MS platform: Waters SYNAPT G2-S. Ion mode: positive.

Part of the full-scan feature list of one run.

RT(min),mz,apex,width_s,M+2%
0.44,268.948,1.1e4,3,-
0.46,182.963,3.1e5,3,-
0.46,198.940,9.8e4,3,-
0.46,129.015,7.0e4,3,15
0.46,110.009,4.9e4,4,-
0.46,214.917,1.3e4,3,-
0.46,200.938,1.3e4,3,-
0.46,185.962,1.1e4,3,-
0.46,258.972,1.1e4,3,-
0.46,101.020,1.0e4,3,-
0.48,309.166,1.1e4,3,-
0.55,143.082,9.4e4,4,-
0.55,365.105,3.8e4,5,-
0.55,381.079,3.1e4,5,9
0.55,118.086,2.1e4,4,-
0.57,144.102,1.8e6,5,-
0.57,140.070,1.8e4,6,-
0.57,189.123,1.2e4,4,-
0.59,127.050,1.6e4,5,-
0.61,212.103,2.1e4,7,3
0.61,168.052,1.5e4,3,-
0.61,283.042,1.4e4,3,11
0.61,298.093,1.0e4,7,-
0.63,211.069,8.1e4,3,-
0.63,114.055,1.5e4,4,-
0.63,174.088,1.4e4,5,-
0.63,130.123,1.3e4,4,-
0.63,217.130,1.2e4,4,-
0.63,227.043,1.2e4,3,-
0.63,173.092,1.0e4,5,-
0.64,165.103,6.6e4,3,-
0.64,136.062,1.3e4,4,-
0.64,130.050,1.2e4,4,-
0.64,167.093,9.4e3,4,-
0.68,215.016,1.3e5,4,1
0.68,160.133,2.1e4,6,-
0.68,423.010,9.6e3,4,-
0.68,407.032,9.5e3,5,-
0.68,250.038,8.8e3,4,-
0.68,393.982,8.5e3,5,-
